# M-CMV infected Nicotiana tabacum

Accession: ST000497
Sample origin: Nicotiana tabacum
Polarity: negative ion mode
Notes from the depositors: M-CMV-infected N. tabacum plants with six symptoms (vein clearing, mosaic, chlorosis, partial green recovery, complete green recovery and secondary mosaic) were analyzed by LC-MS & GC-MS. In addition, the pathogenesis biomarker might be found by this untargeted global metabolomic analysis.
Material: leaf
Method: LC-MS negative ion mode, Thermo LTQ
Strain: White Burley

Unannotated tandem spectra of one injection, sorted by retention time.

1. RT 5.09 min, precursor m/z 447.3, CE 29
148.9; 6
158.8; 4
178.9; 4
240.9; 3
267.3; 2
314.4; 1
331.2; 1
347.1; 7
348.0; 1
367.1; 1
417.2; 17
418.2; 3
429.3; 1
431.4; 2
432.1; 3
447.1; 100

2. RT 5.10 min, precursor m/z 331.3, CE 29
313.3; 100
314.3; 19
331.2; 26

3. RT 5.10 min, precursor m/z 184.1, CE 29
88.9; 55
89.9; 16
90.9; 13
91.8; 18
114.7; 10
116.1; 10
120.8; 17
121.8; 16
122.9; 14
123.9; 15
132.0; 12
132.9; 19
138.8; 18
139.9; 18
140.8; 19
145.0; 12
146.0; 31
147.0; 28
152.9; 11
164.1; 11
165.0; 53
166.0; 100

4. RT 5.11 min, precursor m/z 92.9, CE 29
92.1; 12
92.7; 100

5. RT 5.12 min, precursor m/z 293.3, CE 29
171.1; 26
185.0; 7
186.1; 2
197.0; 2
236.0; 3
275.1; 100
276.1; 4

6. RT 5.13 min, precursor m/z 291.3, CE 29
124.9; 7
127.0; 3
139.0; 3
141.0; 4
146.9; 3
165.1; 2
171.0; 9
185.0; 100
186.1; 9
193.0; 4
197.0; 13
199.0; 3
209.1; 7
213.0; 3
247.2; 27
248.2; 6
271.1; 2
271.9; 2
273.1; 52
274.1; 13
275.2; 5
289.1; 4

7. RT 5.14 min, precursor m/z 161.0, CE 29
58.7; 22
72.7; 36
80.7; 8
82.8; 17
84.8; 19
86.8; 7
88.8; 36
96.7; 36
98.9; 15
100.9; 48
102.8; 6
112.9; 39
114.8; 14
116.1; 9
116.9; 59
124.8; 8
129.8; 6
130.9; 100
132.8; 69
142.4; 8
143.0; 17
161.0; 26

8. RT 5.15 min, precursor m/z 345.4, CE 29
313.3; 100
314.4; 21
327.3; 3
331.2; 28
332.4; 7

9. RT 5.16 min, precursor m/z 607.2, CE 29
435.2; 4
453.2; 3
463.2; 4
477.2; 4
505.1; 6
519.0; 15
523.0; 100
537.0; 67
547.1; 18
565.1; 35

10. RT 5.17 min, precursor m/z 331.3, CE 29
313.3; 100
314.4; 21
331.2; 24

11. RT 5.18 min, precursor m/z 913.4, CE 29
255.3; 5
277.3; 24
287.0; 6
300.8; 3
305.1; 4
361.2; 4
379.1; 92
397.2; 54
415.2; 8
485.7; 2
542.5; 3
543.5; 7
565.4; 3
635.2; 100
653.3; 42
657.2; 91
675.2; 38
893.3; 3

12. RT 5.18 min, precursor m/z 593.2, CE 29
389.1; 4
407.2; 4
425.2; 3
491.2; 20
509.1; 100

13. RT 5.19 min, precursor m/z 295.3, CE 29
171.0; 54
172.0; 5
179.0; 12
185.1; 3
186.1; 3
195.0; 14
209.9; 6
237.1; 5
251.1; 9
276.1; 7
277.1; 100
278.3; 17
295.2; 11

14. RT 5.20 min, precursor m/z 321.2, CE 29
96.9; 3
165.1; 6
207.1; 3
263.1; 7
276.5; 2
277.2; 15
285.2; 4
303.2; 100

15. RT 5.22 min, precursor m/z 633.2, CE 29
449.1; 3
467.1; 6
489.1; 3
491.0; 2
531.0; 5
549.0; 100
551.1; 77
573.2; 8
591.1; 14

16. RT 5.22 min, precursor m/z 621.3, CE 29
477.1; 5
519.2; 7
533.1; 4
537.1; 100
551.0; 19
561.1; 11
579.2; 22

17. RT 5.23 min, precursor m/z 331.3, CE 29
313.3; 100
314.3; 23
331.4; 25

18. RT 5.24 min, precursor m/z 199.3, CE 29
180.9; 3
182.9; 1
199.1; 100

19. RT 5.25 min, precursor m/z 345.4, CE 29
313.2; 100
314.2; 22
327.4; 2
331.2; 29
332.3; 7

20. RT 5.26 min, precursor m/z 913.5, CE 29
255.2; 2
277.3; 23
287.2; 6
305.2; 3
361.2; 3
379.1; 100
397.2; 59
415.2; 7
485.3; 2
542.5; 3
543.4; 8
615.4; 3
635.3; 98
653.2; 30
657.2; 85
675.4; 30
893.5; 5
894.6; 4

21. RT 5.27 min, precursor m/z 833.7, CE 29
241.0; 17
255.3; 40
256.4; 7
277.3; 5
279.0; 13
296.9; 14
391.3; 58
392.3; 10
413.2; 4
415.2; 4
553.4; 100
554.3; 26
571.3; 21
572.3; 5
575.4; 7
577.4; 14
578.5; 3
699.7; 11
700.7; 6
741.8; 9
742.9; 4
756.6; 3

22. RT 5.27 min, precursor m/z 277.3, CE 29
191.1; 2
192.1; 3
233.1; 100
234.2; 17

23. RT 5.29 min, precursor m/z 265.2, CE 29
96.7; 100
221.1; 3
265.1; 3

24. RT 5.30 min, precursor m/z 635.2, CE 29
449.2; 2
467.3; 3
491.2; 3
533.1; 5
551.0; 100
574.9; 5
593.2; 10

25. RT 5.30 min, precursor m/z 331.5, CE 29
313.3; 100
314.4; 20
331.4; 24

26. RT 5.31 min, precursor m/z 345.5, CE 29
313.3; 100
314.3; 23
327.4; 2
331.4; 29
332.3; 6

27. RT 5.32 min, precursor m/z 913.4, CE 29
255.2; 6
277.2; 24
287.2; 6
305.1; 3
361.2; 3
379.2; 90
397.2; 50
415.3; 7
484.3; 3
485.4; 5
542.3; 6
543.3; 11
544.3; 3
615.4; 3
635.3; 100
653.3; 29
656.6; 4
657.2; 85
674.6; 3
675.3; 27
893.4; 8
894.5; 5

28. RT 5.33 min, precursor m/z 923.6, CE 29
468.3; 15
469.3; 4
483.2; 29
484.4; 7
526.2; 4
541.3; 36
582.2; 2
597.3; 8
598.4; 3
613.6; 9
614.4; 13
615.3; 5
891.5; 18
893.7; 100
894.6; 61

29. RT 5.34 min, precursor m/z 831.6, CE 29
241.0; 15
255.2; 38
256.3; 6
277.3; 17
278.3; 3
297.0; 12
391.2; 57
392.3; 9
409.3; 3
413.3; 9
414.4; 2
553.4; 100
554.4; 23
571.4; 20
572.6; 5
575.3; 22
576.3; 6
699.6; 33
700.8; 7
741.7; 25
742.7; 4

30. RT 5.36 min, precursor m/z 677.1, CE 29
397.2; 3
509.1; 6
533.0; 7
551.2; 2
593.1; 100
617.0; 5
635.1; 12

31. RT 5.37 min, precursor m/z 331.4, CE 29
313.3; 100
314.2; 24
331.3; 27

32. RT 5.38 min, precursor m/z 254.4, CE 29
233.6; 4
234.4; 19
235.4; 4
254.3; 100

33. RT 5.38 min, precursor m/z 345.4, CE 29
313.2; 100
314.2; 23
331.3; 30
332.3; 7

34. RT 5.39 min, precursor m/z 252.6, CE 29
208.2; 4
221.1; 7
232.2; 7
233.2; 100
234.5; 5
235.3; 4

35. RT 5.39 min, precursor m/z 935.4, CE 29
277.2; 31
287.1; 3
305.1; 2
361.2; 2
379.2; 61
397.1; 40
415.2; 5
555.4; 2
565.4; 4
656.8; 29
657.4; 100
675.3; 39

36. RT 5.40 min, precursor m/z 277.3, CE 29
179.2; 5
233.2; 100
234.2; 18
257.2; 3
258.3; 2
259.1; 26
260.1; 4
275.1; 30

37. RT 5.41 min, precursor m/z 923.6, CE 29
468.3; 13
469.3; 3
483.3; 26
484.4; 6
526.2; 3
541.3; 37
582.3; 3
597.4; 7
598.4; 3
613.3; 6
614.4; 14
615.4; 6
891.0; 3
891.6; 16
893.7; 100
894.6; 55

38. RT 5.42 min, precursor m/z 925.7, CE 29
468.3; 17
469.3; 8
470.3; 4
483.2; 38
484.3; 18
485.3; 6
541.2; 17
542.3; 21
582.2; 2
597.3; 8
598.3; 5
599.4; 3
613.3; 6
614.4; 17
615.3; 9
616.3; 4
891.8; 6
893.0; 42
893.7; 99
894.6; 100
895.6; 52
896.7; 10

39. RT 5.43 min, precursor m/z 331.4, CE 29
313.3; 100
314.3; 22
331.3; 26

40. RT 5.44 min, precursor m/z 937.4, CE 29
277.2; 17
278.3; 3
379.1; 37
380.1; 4
397.1; 20
398.2; 3
565.3; 2
657.2; 100
658.2; 23
675.2; 25
676.3; 8
907.6; 2

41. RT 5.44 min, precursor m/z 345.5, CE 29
313.2; 100
314.2; 24
331.3; 28
332.3; 8

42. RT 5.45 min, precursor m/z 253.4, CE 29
82.9; 4
94.9; 2
112.9; 3
160.8; 6
178.7; 2
209.0; 4
233.4; 3
235.1; 100
236.2; 18
253.2; 29

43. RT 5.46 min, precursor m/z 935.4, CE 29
277.1; 25
287.1; 2
361.1; 2
379.2; 45
397.1; 30
415.3; 4
565.2; 3
657.1; 100
675.3; 29

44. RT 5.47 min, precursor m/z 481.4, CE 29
245.0; 5
409.3; 100
410.4; 5
425.2; 3
481.2; 3

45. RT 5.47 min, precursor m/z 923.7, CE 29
468.3; 12
469.4; 4
483.2; 24
484.3; 8
526.4; 4
541.3; 44
582.3; 2
597.3; 7
598.3; 3
613.2; 7
614.3; 15
615.3; 5
891.5; 21
893.6; 100
894.6; 59

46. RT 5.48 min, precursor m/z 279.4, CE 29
243.2; 3
259.2; 5
261.2; 100
262.2; 21
276.2; 4
279.2; 3

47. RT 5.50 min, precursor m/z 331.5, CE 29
313.3; 100
314.3; 25
331.3; 25

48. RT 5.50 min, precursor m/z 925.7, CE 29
468.3; 13
469.3; 8
470.2; 4
482.5; 3
483.2; 29
484.2; 17
485.3; 8
541.2; 17
542.2; 29
543.2; 3
597.4; 6
598.3; 4
613.4; 6
614.4; 15
615.4; 10
616.3; 6
891.6; 5
892.6; 19
893.7; 100
894.6; 94
895.6; 49
896.6; 13

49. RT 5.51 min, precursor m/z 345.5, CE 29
313.3; 100
314.3; 25
331.2; 29
332.3; 8

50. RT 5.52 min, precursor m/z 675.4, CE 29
235.1; 6
277.3; 2
287.0; 4
305.1; 5
397.1; 100
415.1; 31

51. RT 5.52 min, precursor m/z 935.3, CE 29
277.2; 23
287.0; 3
305.1; 3
379.2; 45
397.0; 26
415.3; 4
565.3; 3
657.1; 100
675.3; 32

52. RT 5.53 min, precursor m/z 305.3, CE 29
287.2; 100

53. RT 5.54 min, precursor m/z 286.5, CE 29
120.8; 13
136.9; 17
139.0; 20
149.1; 79
151.0; 27
175.2; 7
191.0; 12
205.2; 18
217.1; 41
219.0; 11
231.1; 15
239.2; 67
240.2; 25
241.3; 8
245.3; 34
265.3; 27
266.5; 63
267.4; 21
268.2; 12
269.3; 100
271.1; 27
286.5; 56

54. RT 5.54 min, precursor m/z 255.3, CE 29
210.1; 1
237.2; 10
255.2; 100

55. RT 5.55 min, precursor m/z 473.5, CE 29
205.1; 13
206.2; 3
267.1; 4
268.2; 1
401.4; 1
416.4; 1
443.4; 2
444.5; 1
457.4; 11
458.4; 16
459.4; 4
473.4; 100

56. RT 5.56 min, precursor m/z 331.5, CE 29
313.4; 100
314.3; 20
331.3; 24

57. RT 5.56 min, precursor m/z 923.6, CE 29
468.3; 12
469.4; 4
482.3; 3
483.3; 23
484.4; 7
526.4; 4
541.3; 46
555.3; 5
582.4; 2
597.3; 7
598.4; 2
613.3; 7
614.2; 15
615.4; 5
891.5; 20
893.7; 100
894.6; 54

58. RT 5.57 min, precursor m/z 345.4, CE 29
313.3; 100
314.3; 23
331.3; 29
332.3; 7

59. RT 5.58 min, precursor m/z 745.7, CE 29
255.2; 100
256.1; 19
277.2; 19
278.3; 15
279.2; 90
280.2; 15
391.2; 7
413.2; 8
414.3; 7
415.2; 40
416.3; 8
465.3; 8
466.2; 2
483.2; 5
487.2; 4
488.2; 5
489.2; 23
490.2; 3
505.3; 3
506.5; 5
507.3; 16
508.3; 4

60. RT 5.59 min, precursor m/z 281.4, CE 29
96.8; 3
125.1; 3
141.0; 2
148.9; 2
169.0; 2
222.2; 2
225.1; 2
237.0; 4
245.5; 3
262.4; 3
263.3; 76
264.3; 15
281.2; 100

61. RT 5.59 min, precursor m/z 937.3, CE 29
277.2; 2
379.1; 6
397.2; 3
497.4; 3
555.4; 3
628.3; 4
657.1; 14
658.3; 3
675.3; 4
907.6; 100

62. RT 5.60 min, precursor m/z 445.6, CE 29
191.1; 12
295.3; 6
313.3; 100
314.3; 21
331.4; 17
332.4; 4
415.3; 37
416.4; 13
427.5; 14
428.4; 6

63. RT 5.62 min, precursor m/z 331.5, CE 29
313.2; 100
314.2; 23
331.3; 26
